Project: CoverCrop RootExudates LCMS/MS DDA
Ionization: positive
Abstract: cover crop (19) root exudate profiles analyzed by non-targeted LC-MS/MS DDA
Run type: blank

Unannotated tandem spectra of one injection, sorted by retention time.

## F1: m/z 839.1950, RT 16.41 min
medium: [145.1052 207.0298 341.0080 431.1063 623.5696 625.2262 725.3879]
tall: [223.1424 822.1175 839.1890]

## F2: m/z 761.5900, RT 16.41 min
short: [147.0064 196.1022 312.1269 353.8844 508.7627 544.2271 551.3196 561.4146 680.9424]
tall: [761.5928]

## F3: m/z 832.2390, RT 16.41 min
short: [341.0178 356.0646 356.0981 429.0863 503.1093 832.2358]
medium: [221.0874 281.0510 356.0788]
tall: [355.0717]

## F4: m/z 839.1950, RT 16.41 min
short: [140.0690 214.1374 264.9766 357.0639 509.1044 510.2489 529.3911 663.4196 781.3569]
tall: [839.1935]

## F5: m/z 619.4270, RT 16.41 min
tall: [133.0880 231.1075 252.2697 313.1024 365.9945 449.0301 551.2710]

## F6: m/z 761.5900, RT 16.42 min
short: [125.0953 484.3708 550.9164 670.4482 672.9566 715.4727 732.5350]
medium: [505.3571 716.4752]
tall: [761.5983]

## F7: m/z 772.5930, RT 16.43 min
short: [195.0993 281.0472 295.1140 490.0364 516.3196 573.9898 710.5500 726.4600 732.6904]
tall: [772.5977]

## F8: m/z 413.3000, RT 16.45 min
medium: [107.9726 219.0992 266.1101 312.2903 369.1606]
tall: [133.9876 205.1836 324.1602 346.0821 413.2975]

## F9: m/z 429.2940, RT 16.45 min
tall: [158.9663 177.0860 217.0837 226.9511 248.8443 285.1285 311.0421 356.1776 383.2725 389.1709]

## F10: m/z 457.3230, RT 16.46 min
tall: [133.0247 185.9795 221.0503 261.1404 430.1833]

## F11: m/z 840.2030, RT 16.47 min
short: [500.9136 575.9973 600.9143 654.8998 682.0392 692.9312 704.9205 825.7228]
medium: [441.1390]
tall: [840.2000]

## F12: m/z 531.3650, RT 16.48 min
tall: [100.0814 107.9683 133.0849 133.9853 189.0513 226.9523 295.0903 328.1976 396.9141 497.1898]

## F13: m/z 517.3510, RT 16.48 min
tall: [135.0811 245.1066 412.2433 459.2135]

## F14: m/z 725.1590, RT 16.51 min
tall: [113.0627 300.9748 311.9337 328.0151 369.1806 386.0841 521.1450 673.7065 685.4304 690.6624]

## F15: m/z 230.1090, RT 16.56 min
short: [102.9630 107.0561 124.0909 147.0915 172.0968]
medium: [102.9542 107.0625 149.0709 149.0929]
tall: [148.0889]

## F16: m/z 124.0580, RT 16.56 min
short: [84.0435 84.0520 96.0812]
medium: [107.0557]
tall: [83.0608 107.0634]

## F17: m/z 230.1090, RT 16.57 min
short: [108.0809 115.9283 121.0822 189.1124]
medium: [106.9673 149.0696 149.0803 172.0943 173.1054]
tall: [148.0883]

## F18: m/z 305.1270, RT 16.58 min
tall: [71.9344 113.1134 130.9450 136.9350 179.9082 181.9083 193.8818 207.0870 226.8792 288.0178]

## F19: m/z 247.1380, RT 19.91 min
short: [125.0794 134.9698 148.0728 149.0965 150.0128 169.9194 227.0287]
medium: [148.0895 189.1135]
tall: [124.0902]
